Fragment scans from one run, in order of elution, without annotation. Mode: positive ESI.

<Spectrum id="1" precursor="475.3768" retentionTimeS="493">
<mzs>106.053 123.114 190.167 249.061 263.152 279.165 305.127 306.952 342.332 361.194 361.305 362.188 375.311 403.325 405.284 405.335 413.247 416.356 418.262 429.358 430.346 443.372 457.363 459.332 472.424 473.337 473.395 475.372</mzs>
<intensities>0.03 0.04 0.04 0.06 0.02 0.04 0.08 0.03 0.02 0.13 0.03 0.07 0.04 0.04 0.03 0.04 0.03 0.02 0.03 0.02 0.02 0.04 0.02 0.04 0.02 0.15 0.44 1.00</intensities>
</Spectrum>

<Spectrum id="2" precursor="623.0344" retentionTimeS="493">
<mzs>125.995 269.941 287.947 289.943 290.923 291.939 309.956 331.954 333.951 349.965 351.958 353.947 373.966 393.974 411.968 413.979 415.972 455.985 457.975 475.997 477.996 540.006 541.007 558.021 559.024 620.481 621.464 623.029</mzs>
<intensities>0.07 0.08 0.07 0.10 0.05 0.09 0.05 0.13 0.06 0.05 0.09 0.06 0.05 0.27 0.04 0.12 0.18 0.18 0.08 0.29 0.31 1.00 0.12 0.27 0.04 0.06 0.05 0.92</intensities>
</Spectrum>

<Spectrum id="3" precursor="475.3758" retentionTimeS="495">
<mzs>105.075 121.065 121.090 139.110 156.063 191.139 203.054 207.136 223.106 249.069 250.071 305.130 306.136 319.254 335.246 361.189 362.171 362.195 390.263 390.326 393.301 398.337 411.297 415.350 472.375 473.214 473.397 475.377</mzs>
<intensities>0.02 0.02 0.03 0.02 0.02 0.02 0.02 0.02 0.02 0.07 0.02 0.12 0.04 0.03 0.02 0.09 0.03 0.03 0.02 0.02 0.02 0.02 0.02 0.02 0.04 0.03 0.32 1.00</intensities>
</Spectrum>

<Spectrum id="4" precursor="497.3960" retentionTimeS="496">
<mzs>95.083 97.062 107.089 121.101 123.118 135.117 149.098 149.129 151.146 161.145 163.157 165.162 177.169 184.069 193.198 233.223 349.309 429.365 441.318 443.345 465.379 494.565 495.300 495.354 495.391 495.525 495.571 497.389</mzs>
<intensities>0.04 0.04 0.06 0.08 0.05 0.09 0.05 0.10 0.05 0.05 0.04 0.05 0.05 0.04 0.05 0.04 0.04 0.05 0.04 0.04 0.04 0.09 0.07 0.06 0.06 0.05 0.08 1.00</intensities>
</Spectrum>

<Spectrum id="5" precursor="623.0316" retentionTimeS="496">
<mzs>125.991 247.931 269.924 288.939 289.940 291.945 311.953 329.965 331.948 333.950 351.957 353.953 393.971 395.965 413.978 415.965 455.990 456.983 457.988 475.986 477.987 478.965 540.005 541.004 558.017 559.025 621.438 623.031</mzs>
<intensities>0.04 0.06 0.05 0.05 0.08 0.08 0.05 0.06 0.11 0.07 0.13 0.05 0.25 0.05 0.17 0.16 0.24 0.05 0.06 0.28 0.35 0.05 1.00 0.16 0.35 0.05 0.05 0.77</intensities>
</Spectrum>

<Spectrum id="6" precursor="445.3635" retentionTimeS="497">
<mzs>109.094 161.140 165.128 175.153 178.055 181.052 221.213 248.209 277.175 285.216 319.269 333.288 347.265 375.293 425.304 443.359 445.362</mzs>
<intensities>0.04 0.04 0.03 0.03 0.03 0.03 0.03 0.03 0.03 0.03 0.04 0.05 0.04 0.05 0.04 0.07 1.00</intensities>
</Spectrum>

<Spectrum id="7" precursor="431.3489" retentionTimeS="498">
<mzs>95.045 107.085 125.103 166.142 205.129 207.100 400.198 429.324 429.371 431.346</mzs>
<intensities>0.05 0.06 0.04 0.04 0.04 0.04 0.04 0.07 0.04 1.00</intensities>
</Spectrum>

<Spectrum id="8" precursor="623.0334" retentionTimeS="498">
<mzs>125.991 245.941 269.938 287.953 289.948 291.943 329.957 331.953 333.940 351.966 353.956 373.962 393.972 411.988 413.978 415.972 455.984 457.986 475.992 477.989 478.964 540.006 541.015 558.015 559.011 620.484 621.479 623.032</mzs>
<intensities>0.06 0.05 0.08 0.05 0.11 0.05 0.05 0.14 0.04 0.09 0.07 0.07 0.25 0.05 0.17 0.17 0.21 0.07 0.25 0.46 0.06 1.00 0.11 0.44 0.06 0.06 0.06 0.99</intensities>
</Spectrum>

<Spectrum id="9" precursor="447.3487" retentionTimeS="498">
<mzs>95.089 107.087 109.102 151.056 152.076 177.161 181.078 209.078 221.109 235.167 249.152 333.285 334.285 361.306 375.286 375.322 376.312 376.337 389.343 416.362 431.355 445.266 445.367 447.345</mzs>
<intensities>0.07 0.03 0.03 0.03 0.03 0.04 0.04 0.04 0.03 0.04 0.04 0.04 0.03 0.05 0.07 0.11 0.03 0.05 0.04 0.04 0.03 0.04 0.65 1.00</intensities>
</Spectrum>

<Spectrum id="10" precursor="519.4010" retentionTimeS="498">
<mzs>105.072 181.088 191.105 195.102 207.102 207.145 221.192 237.225 238.115 293.212 299.057 363.285 376.280 379.243 417.385 431.343 433.368 445.357 447.285 457.447 458.370 459.352 471.427 473.389 516.403 517.229 517.405 519.403</mzs>
<intensities>0.06 0.08 0.07 0.06 0.10 0.06 0.06 0.06 0.08 0.05 0.06 0.06 0.07 0.06 0.08 0.06 0.06 0.06 0.08 0.07 0.07 0.11 0.07 0.10 0.13 0.05 0.79 1.00</intensities>
</Spectrum>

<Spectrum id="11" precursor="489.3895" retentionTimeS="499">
<mzs>95.085 111.042 127.075 163.101 163.121 181.084 184.069 192.094 237.145 264.169 291.197 303.226 305.253 319.234 347.277 361.250 401.354 417.334 430.321 431.324 455.349 471.389 472.379 473.370 486.404 487.377 487.406 489.391</mzs>
<intensities>0.03 0.02 0.02 0.03 0.02 0.03 0.04 0.02 0.02 0.02 0.03 0.02 0.03 0.02 0.02 0.02 0.03 0.05 0.03 0.04 0.02 0.02 0.02 0.03 0.03 0.25 0.31 1.00</intensities>
</Spectrum>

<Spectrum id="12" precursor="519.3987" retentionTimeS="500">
<mzs>98.103 121.098 149.099 149.134 193.084 235.124 251.170 253.108 263.186 319.217 320.196 363.214 389.295 403.318 405.337 417.332 431.309 431.348 433.306 445.370 447.359 457.357 459.360 460.386 499.418 516.417 517.268 517.396</mzs>
<intensities>0.05 0.04 0.06 0.05 0.05 0.09 0.04 0.06 0.06 0.05 0.07 0.06 0.05 0.06 0.09 0.05 0.04 0.11 0.05 0.07 0.06 0.08 0.06 0.05 0.06 0.14 0.07 1.00</intensities>
</Spectrum>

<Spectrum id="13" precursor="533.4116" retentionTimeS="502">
<mzs>95.071 95.088 109.104 125.006 167.146 221.106 279.182 306.209 308.200 309.161 333.214 389.312 391.329 403.307 417.343 419.317 431.308 445.377 446.353 459.369 461.362 473.397 501.437 515.418 530.423 531.339 531.406 533.419</mzs>
<intensities>0.05 0.07 0.05 0.07 0.06 0.10 0.05 0.05 0.06 0.05 0.05 0.07 0.06 0.06 0.06 0.06 0.08 0.08 0.07 0.05 0.08 0.07 0.06 0.09 0.09 0.15 1.00 0.82</intensities>
</Spectrum>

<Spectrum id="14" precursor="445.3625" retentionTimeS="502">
<mzs>97.103 107.084 110.110 121.029 123.072 137.047 147.115 150.978 159.121 165.079 165.164 184.073 195.101 197.135 225.041 271.206 291.264 375.304 398.357 415.316 443.298 443.337 445.363</mzs>
<intensities>0.02 0.02 0.03 0.01 0.02 0.01 0.02 0.02 0.01 0.01 0.02 0.02 0.02 0.01 0.02 0.02 0.01 0.02 0.01 0.02 0.03 0.04 1.00</intensities>
</Spectrum>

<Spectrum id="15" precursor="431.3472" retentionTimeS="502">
<mzs>107.052 110.107 111.114 131.075 135.111 137.124 154.807 158.964 163.111 164.097 174.116 184.072 201.171 203.150 207.103 211.978 231.215 245.018 277.175 306.240 335.313 354.748 355.346 429.294 429.362 431.348</mzs>
<intensities>0.03 0.04 0.07 0.03 0.04 0.03 0.03 0.06 0.03 0.04 0.03 0.05 0.04 0.05 0.07 0.03 0.04 0.03 0.03 0.03 0.03 0.03 0.03 0.03 0.07 1.00</intensities>
</Spectrum>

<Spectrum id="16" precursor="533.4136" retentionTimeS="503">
<mzs>137.064 191.147 207.144 279.200 289.163 293.139 309.157 361.300 363.291 375.319 391.270 434.360 457.407 459.362 461.357 467.304 471.382 473.373 475.348 475.374 489.396 515.419 530.417 531.280 531.405 531.434 531.548 533.417</mzs>
<intensities>0.05 0.06 0.04 0.05 0.05 0.05 0.04 0.05 0.04 0.07 0.04 0.04 0.06 0.07 0.06 0.04 0.04 0.05 0.06 0.06 0.05 0.04 0.13 0.06 0.83 0.72 0.05 1.00</intensities>
</Spectrum>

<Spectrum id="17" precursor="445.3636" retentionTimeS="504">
<mzs>95.062 95.081 110.101 123.116 135.115 151.145 153.097 161.133 165.158 179.074 180.136 187.157 316.146 401.318 428.347 442.304 443.262 443.311 443.350 445.363</mzs>
<intensities>0.02 0.04 0.01 0.02 0.03 0.02 0.01 0.02 0.02 0.01 0.01 0.01 0.01 0.01 0.02 0.01 0.01 0.05 0.04 1.00</intensities>
</Spectrum>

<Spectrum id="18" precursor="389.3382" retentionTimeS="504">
<mzs>105.066 121.101 124.101 135.122 149.024 149.135 150.026 167.038 169.152 190.047 231.208 281.169 327.087 389.338</mzs>
<intensities>0.05 0.03 0.02 0.02 1.00 0.04 0.11 0.04 0.03 0.04 0.03 0.02 0.03 0.46</intensities>
</Spectrum>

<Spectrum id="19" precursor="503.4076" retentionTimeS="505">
<mzs>107.084 125.026 159.114 163.151 166.082 175.160 209.084 209.114 235.169 249.158 251.164 305.170 333.251 345.292 389.298 389.351 390.295 417.332 419.332 431.357 457.406 471.371 487.421 500.393 500.511 501.340 501.395 503.407</mzs>
<intensities>0.03 0.04 0.05 0.05 0.04 0.04 0.04 0.03 0.04 0.03 0.04 0.03 0.04 0.03 0.04 0.04 0.04 0.04 0.04 0.03 0.03 0.04 0.05 0.03 0.03 0.13 0.32 1.00</intensities>
</Spectrum>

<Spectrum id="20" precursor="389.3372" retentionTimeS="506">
<mzs>137.126 148.986 149.024 149.089 150.030 308.242 308.293 328.082 389.334</mzs>
<intensities>0.06 0.03 1.00 0.03 0.04 0.03 0.04 0.03 0.73</intensities>
</Spectrum>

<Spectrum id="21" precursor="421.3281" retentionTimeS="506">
<mzs>95.086 97.065 109.100 121.104 123.119 127.110 135.104 137.086 145.100 149.025 150.000 150.029 151.118 155.004 161.136 179.158 181.133 182.052 207.103 221.048 249.225 261.254 321.145 355.341 387.346 405.368 419.348 421.326</mzs>
<intensities>0.15 0.06 0.09 0.10 0.07 0.06 0.06 0.06 0.07 1.00 0.05 0.11 0.05 0.05 0.06 0.05 0.05 0.05 0.06 0.08 0.06 0.05 0.07 0.05 0.08 0.18 0.30 0.55</intensities>
</Spectrum>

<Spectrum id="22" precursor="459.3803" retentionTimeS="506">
<mzs>109.104 121.093 135.103 194.103 194.124 203.177 223.094 273.250 329.319 347.276 361.273 389.301 457.297 457.329 457.369 459.377</mzs>
<intensities>0.03 0.03 0.03 0.04 0.02 0.02 0.03 0.03 0.02 0.04 0.03 0.05 0.02 0.04 0.06 1.00</intensities>
</Spectrum>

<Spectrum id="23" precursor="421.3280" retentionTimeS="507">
<mzs>95.089 105.069 109.105 111.082 111.118 112.126 121.104 123.116 137.097 140.053 143.082 146.996 149.023 150.028 161.136 173.138 177.125 288.275 303.313 347.279 388.356 403.341 405.371 406.360 418.378 419.321 419.356 421.334</mzs>
<intensities>0.04 0.03 0.10 0.04 0.03 0.03 0.06 0.03 0.03 0.03 0.03 0.03 1.00 0.04 0.03 0.03 0.03 0.03 0.03 0.03 0.03 0.03 0.11 0.04 0.03 0.07 0.17 0.15</intensities>
</Spectrum>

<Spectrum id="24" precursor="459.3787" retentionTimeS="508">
<mzs>95.092 107.067 109.096 119.084 135.118 153.131 163.116 165.095 189.086 223.131 229.176 249.199 319.270 333.270 360.291 361.313 375.281 375.329 389.332 401.360 456.445 457.345 457.359 459.378</mzs>
<intensities>0.02 0.02 0.02 0.02 0.04 0.02 0.03 0.02 0.02 0.02 0.03 0.03 0.03 0.03 0.02 0.02 0.02 0.02 0.08 0.02 0.03 0.08 0.09 1.00</intensities>
</Spectrum>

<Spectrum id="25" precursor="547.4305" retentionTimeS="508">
<mzs>209.081 219.128 223.100 223.129 249.153 251.130 349.236 389.332 403.276 405.286 433.333 445.348 447.351 459.352 459.379 461.373 471.439 473.353 473.398 474.404 475.352 487.357 487.404 529.437 544.433 544.539 545.254 545.419</mzs>
<intensities>0.06 0.05 0.05 0.05 0.05 0.06 0.05 0.06 0.05 0.06 0.05 0.05 0.06 0.06 0.06 0.07 0.05 0.06 0.04 0.09 0.07 0.05 0.05 0.06 0.19 0.07 0.07 1.00</intensities>
</Spectrum>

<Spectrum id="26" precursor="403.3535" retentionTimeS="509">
<mzs>97.096 109.107 133.105 135.119 137.037 181.165 401.314 403.350</mzs>
<intensities>0.04 0.04 0.04 0.05 0.04 0.04 0.06 1.00</intensities>
</Spectrum>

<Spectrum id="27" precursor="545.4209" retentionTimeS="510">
<mzs>137.138 149.127 153.054 153.131 251.144 319.185 321.243 347.258 391.248 403.300 406.307 419.312 445.362 459.388 473.402 475.374 485.380 487.420 488.396 500.464 502.414 511.370 527.386 529.467 542.500 543.438 543.518 545.426</mzs>
<intensities>0.04 0.03 0.03 0.03 0.03 0.04 0.03 0.03 0.03 0.03 0.03 0.03 0.03 0.08 0.04 0.03 0.04 0.03 0.03 0.03 0.05 0.04 0.03 0.03 0.03 0.64 0.03 1.00</intensities>
</Spectrum>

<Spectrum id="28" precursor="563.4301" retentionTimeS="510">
<mzs>125.022 181.086 193.089 193.126 195.101 207.128 209.078 279.192 293.227 321.208 363.272 377.294 391.290 419.316 445.368 447.336 459.284 473.391 475.378 477.336 489.380 501.403 501.466 503.371 560.431 561.271 561.429 563.436</mzs>
<intensities>0.11 0.11 0.13 0.13 0.17 0.12 0.11 0.11 0.14 0.12 0.11 0.14 0.14 0.13 0.11 0.12 0.11 0.11 0.20 0.13 0.19 0.11 0.11 0.22 0.50 0.11 1.00 0.49</intensities>
</Spectrum>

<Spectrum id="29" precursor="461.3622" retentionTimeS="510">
<mzs>95.089 97.107 107.075 109.101 110.110 121.086 121.103 133.105 151.093 151.117 173.135 175.143 181.086 189.165 190.127 191.118 193.092 263.145 291.192 299.060 338.229 347.290 389.290 442.372 458.384 459.287 459.380 461.357</mzs>
<intensities>0.04 0.02 0.02 0.03 0.03 0.02 0.03 0.02 0.02 0.02 0.03 0.02 0.02 0.02 0.02 0.02 0.03 0.04 0.03 0.05 0.02 0.04 0.04 0.02 0.02 0.07 0.95 1.00</intensities>
</Spectrum>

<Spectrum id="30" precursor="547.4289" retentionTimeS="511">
<mzs>95.085 237.108 251.121 263.164 293.205 305.213 335.218 361.272 387.305 403.335 417.343 431.362 447.341 459.379 461.352 475.387 487.388 488.374 489.438 515.410 529.448 531.393 543.432 544.370 544.430 545.314 545.424 547.435</mzs>
<intensities>0.04 0.04 0.05 0.06 0.04 0.04 0.05 0.04 0.04 0.04 0.04 0.05 0.05 0.06 0.04 0.09 0.05 0.05 0.04 0.04 0.05 0.04 0.07 0.05 0.15 0.05 1.00 0.81</intensities>
</Spectrum>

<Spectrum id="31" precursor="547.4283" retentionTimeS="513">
<mzs>165.125 167.075 209.083 250.254 265.169 279.160 319.221 349.261 350.277 389.347 391.283 403.265 431.340 445.367 459.383 473.344 473.400 486.407 487.417 489.360 513.431 529.421 531.424 544.384 544.448 545.282 545.426 547.430</mzs>
<intensities>0.04 0.04 0.04 0.05 0.04 0.05 0.04 0.04 0.04 0.04 0.06 0.04 0.05 0.08 0.10 0.04 0.05 0.05 0.04 0.04 0.04 0.06 0.04 0.05 0.16 0.05 1.00 0.80</intensities>
</Spectrum>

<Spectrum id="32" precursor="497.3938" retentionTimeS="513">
<mzs>95.091 97.103 98.101 109.103 121.101 135.117 151.102 163.145 165.091 175.150 184.074 191.189 192.186 227.197 330.278 331.275 361.343 429.369 431.385 443.307 453.312 455.301 456.069 457.316 478.432 494.566 495.377 497.399</mzs>
<intensities>0.03 0.06 0.03 0.08 0.03 0.08 0.03 0.03 0.03 0.03 0.03 0.05 0.03 0.03 0.03 0.03 0.06 0.04 0.03 0.03 0.03 0.04 0.03 0.05 0.03 0.04 0.04 1.00</intensities>
</Spectrum>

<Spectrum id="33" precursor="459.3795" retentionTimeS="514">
<mzs>105.057 107.083 123.085 151.112 161.128 163.148 220.197 249.136 389.343 390.343 457.320 457.366 459.379</mzs>
<intensities>0.01 0.01 0.01 0.01 0.01 0.02 0.01 0.01 0.03 0.01 0.01 0.03 1.00</intensities>
</Spectrum>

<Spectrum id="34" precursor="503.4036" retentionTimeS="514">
<mzs>95.091 97.102 124.120 147.119 175.113 177.090 209.108 257.112 275.203 307.185 333.284 361.293 377.307 417.380 418.380 419.360 431.356 433.398 443.386 445.382 465.313 470.356 485.383 486.400 487.385 501.295 501.425 503.404</mzs>
<intensities>0.02 0.02 0.02 0.02 0.02 0.02 0.03 0.02 0.02 0.02 0.02 0.02 0.02 0.03 0.02 0.02 0.02 0.02 0.03 0.03 0.02 0.02 0.03 0.02 0.03 0.03 0.51 1.00</intensities>
</Spectrum>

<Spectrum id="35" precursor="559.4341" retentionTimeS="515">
<mzs>207.134 251.120 391.311 403.345 405.330 417.333 419.325 431.351 433.293 445.364 446.386 459.390 473.349 473.390 487.405 488.430 489.391 490.374 499.438 501.383 515.421 516.391 543.442 556.443 556.557 557.315 557.451 559.431</mzs>
<intensities>0.06 0.03 0.03 0.03 0.03 0.04 0.03 0.04 0.03 0.05 0.03 0.05 0.03 0.06 0.05 0.03 0.08 0.04 0.03 0.03 0.04 0.03 0.03 0.03 0.03 0.04 0.53 1.00</intensities>
</Spectrum>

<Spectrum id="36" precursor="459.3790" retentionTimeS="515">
<mzs>109.109 135.086 191.035 234.121 293.108 301.225 307.159 341.294 350.288 351.249 389.337 390.346 400.351 417.341 418.227 456.312 457.269 457.320 457.356 459.380</mzs>
<intensities>0.01 0.01 0.01 0.01 0.01 0.01 0.01 0.01 0.01 0.01 0.02 0.01 0.01 0.01 0.01 0.02 0.02 0.03 0.04 1.00</intensities>
</Spectrum>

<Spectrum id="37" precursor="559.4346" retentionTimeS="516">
<mzs>95.087 109.106 149.140 165.068 249.151 253.977 277.185 347.279 375.290 401.351 403.339 417.330 433.351 445.292 447.337 459.390 460.384 475.410 487.409 489.368 489.402 499.372 515.460 545.440 557.265 557.320 557.450 559.436</mzs>
<intensities>0.05 0.05 0.03 0.03 0.05 0.03 0.04 0.04 0.07 0.03 0.03 0.03 0.04 0.05 0.03 0.04 0.04 0.03 0.07 0.04 0.06 0.04 0.05 0.03 0.03 0.05 0.78 1.00</intensities>
</Spectrum>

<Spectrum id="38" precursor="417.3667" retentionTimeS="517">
<mzs>107.049 119.073 121.031 135.117 149.024 150.032 167.040 399.352 415.332 415.366 417.366</mzs>
<intensities>0.03 0.02 0.03 0.03 1.00 0.03 0.06 0.02 0.03 0.05 0.43</intensities>
</Spectrum>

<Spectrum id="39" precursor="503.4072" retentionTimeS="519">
<mzs>97.095 109.102 123.122 124.089 133.105 289.221 293.204 319.226 361.304 364.216 375.358 403.321 404.366 417.340 419.334 431.357 433.304 433.356 443.376 445.366 459.372 461.327 469.344 470.364 484.451 500.480 501.423 503.404</mzs>
<intensities>0.01 0.01 0.01 0.01 0.02 0.01 0.01 0.02 0.02 0.01 0.01 0.01 0.02 0.01 0.01 0.02 0.01 0.02 0.04 0.02 0.02 0.01 0.02 0.01 0.01 0.02 0.53 1.00</intensities>
</Spectrum>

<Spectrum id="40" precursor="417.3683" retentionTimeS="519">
<mzs>111.055 141.090 149.024 165.099 187.006 201.125 270.246 415.328 415.372 417.369</mzs>
<intensities>0.04 0.04 0.93 0.05 0.04 0.05 0.04 0.07 0.12 1.00</intensities>
</Spectrum>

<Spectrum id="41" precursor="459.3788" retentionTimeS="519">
<mzs>110.085 119.089 120.966 123.121 126.025 175.142 227.175 233.045 233.091 234.047 234.101 235.139 250.152 251.098 275.201 277.260 345.215 346.211 386.246 389.334 456.311 456.359 457.347 459.377</mzs>
<intensities>0.02 0.02 0.28 0.02 0.02 0.02 0.02 0.02 0.39 0.03 0.04 0.03 0.02 0.06 0.02 0.02 0.20 0.04 0.02 0.03 0.02 0.03 0.13 1.00</intensities>
</Spectrum>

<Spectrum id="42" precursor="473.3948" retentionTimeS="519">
<mzs>109.101 116.051 137.132 149.128 161.116 184.877 200.945 204.173 219.143 320.290 347.286 361.314 403.301 403.354 415.348 447.263 455.403 471.319 471.369 473.394</mzs>
<intensities>0.03 0.02 0.03 0.02 0.02 0.02 0.03 0.02 0.03 0.02 0.02 0.03 0.02 0.03 0.02 0.02 0.02 0.02 0.09 1.00</intensities>
</Spectrum>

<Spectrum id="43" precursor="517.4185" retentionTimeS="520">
<mzs>107.086 132.102 135.116 153.136 179.109 189.005 198.098 211.102 221.161 278.262 307.223 345.967 351.276 361.292 387.329 391.243 405.332 432.343 445.365 457.405 459.378 473.394 486.359 499.374 514.426 515.252 515.439 517.419</mzs>
<intensities>0.02 0.03 0.03 0.02 0.02 0.02 0.02 0.02 0.02 0.02 0.02 0.02 0.02 0.02 0.02 0.02 0.02 0.02 0.02 0.03 0.04 0.02 0.02 0.02 0.02 0.02 0.27 1.00</intensities>
</Spectrum>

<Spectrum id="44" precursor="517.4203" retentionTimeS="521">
<mzs>95.051 109.098 121.100 147.116 149.131 179.066 221.126 223.080 235.132 251.159 275.254 361.225 403.325 405.308 445.372 447.359 457.378 459.382 461.399 473.432 483.355 499.386 501.394 503.440 515.332 515.417 515.443 517.420</mzs>
<intensities>0.02 0.02 0.01 0.01 0.02 0.02 0.02 0.02 0.03 0.02 0.02 0.02 0.02 0.01 0.03 0.02 0.02 0.05 0.01 0.02 0.03 0.02 0.03 0.01 0.05 0.25 0.30 1.00</intensities>
</Spectrum>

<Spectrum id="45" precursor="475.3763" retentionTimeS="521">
<mzs>95.068 109.100 119.086 121.102 133.103 135.084 163.149 179.070 223.135 309.093 332.320 333.277 334.215 361.309 375.317 389.303 403.350 405.318 410.233 417.352 472.349 472.377 472.436 472.501 473.250 473.316 473.394 475.376</mzs>
<intensities>0.03 0.03 0.03 0.04 0.03 0.03 0.03 0.03 0.07 0.03 0.03 0.03 0.03 0.06 0.05 0.04 0.08 0.03 0.03 0.04 0.04 0.05 0.03 0.04 0.04 0.08 0.75 1.00</intensities>
</Spectrum>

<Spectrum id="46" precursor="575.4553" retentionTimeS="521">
<mzs>223.098 235.125 237.142 293.175 321.224 361.251 375.291 403.330 417.333 431.354 447.340 461.345 473.341 473.390 475.382 487.377 487.414 488.398 489.395 501.388 505.421 513.429 557.410 572.413 572.471 573.327 573.453 575.463</mzs>
<intensities>0.05 0.04 0.05 0.11 0.05 0.05 0.04 0.04 0.07 0.04 0.10 0.10 0.05 0.04 0.08 0.07 0.06 0.05 0.11 0.05 0.05 0.05 0.06 0.04 0.19 0.08 1.00 0.82</intensities>
</Spectrum>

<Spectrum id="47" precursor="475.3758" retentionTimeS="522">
<mzs>97.098 107.088 111.088 151.039 155.036 161.129 163.157 193.094 193.128 221.107 244.137 278.178 306.179 361.296 362.301 375.320 390.338 391.310 403.293 403.349 404.358 416.369 417.370 472.371 472.466 472.506 473.391 475.372</mzs>
<intensities>0.02 0.02 0.02 0.02 0.02 0.02 0.02 0.02 0.02 0.02 0.02 0.02 0.02 0.02 0.02 0.04 0.03 0.02 0.02 0.03 0.02 0.02 0.03 0.02 0.02 0.02 0.70 1.00</intensities>
</Spectrum>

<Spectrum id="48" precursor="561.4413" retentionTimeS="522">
<mzs>145.104 161.131 181.086 207.090 223.100 249.147 251.095 264.200 333.212 361.275 375.304 377.252 377.297 403.344 433.323 475.379 487.384 487.420 489.356 489.384 499.418 543.498 558.392 558.444 558.508 559.309 559.435 561.441</mzs>
<intensities>0.04 0.05 0.04 0.05 0.05 0.04 0.04 0.05 0.04 0.04 0.05 0.04 0.05 0.06 0.06 0.07 0.05 0.06 0.05 0.06 0.06 0.06 0.05 0.15 0.07 0.06 0.84 1.00</intensities>
</Spectrum>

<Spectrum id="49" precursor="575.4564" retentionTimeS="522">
<mzs>125.020 177.164 209.075 221.148 235.158 237.116 251.130 277.213 303.220 307.188 371.251 377.264 391.268 415.336 433.315 461.319 473.390 475.366 487.410 489.370 499.375 503.403 513.428 515.413 545.417 559.474 572.474 573.449</mzs>
<intensities>0.04 0.04 0.04 0.03 0.03 0.04 0.04 0.04 0.03 0.03 0.03 0.04 0.04 0.03 0.06 0.04 0.05 0.06 0.07 0.04 0.03 0.06 0.03 0.07 0.04 0.04 0.12 1.00</intensities>
</Spectrum>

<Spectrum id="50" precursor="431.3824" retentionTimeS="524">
<mzs>97.098 123.118 149.024 158.967 163.141 163.155 191.180 207.080 372.342 429.305 429.342 429.363 431.385</mzs>
<intensities>0.04 0.03 0.05 0.05 0.03 0.05 0.04 0.03 0.03 0.03 0.04 0.05 1.00</intensities>
</Spectrum>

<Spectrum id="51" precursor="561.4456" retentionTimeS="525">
<mzs>109.104 111.079 189.169 193.079 195.063 220.147 223.101 263.164 307.228 321.204 417.337 433.326 459.378 473.401 475.393 487.406 497.390 499.398 501.389 501.442 502.437 515.446 543.424 543.477 558.457 559.362 559.456 561.439</mzs>
<intensities>0.07 0.04 0.04 0.04 0.04 0.05 0.04 0.04 0.04 0.05 0.06 0.05 0.08 0.05 0.06 0.05 0.04 0.07 0.05 0.06 0.05 0.06 0.08 0.04 0.15 0.17 1.00 0.99</intensities>
</Spectrum>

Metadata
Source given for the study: animalia
Acquired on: maXis
Preparation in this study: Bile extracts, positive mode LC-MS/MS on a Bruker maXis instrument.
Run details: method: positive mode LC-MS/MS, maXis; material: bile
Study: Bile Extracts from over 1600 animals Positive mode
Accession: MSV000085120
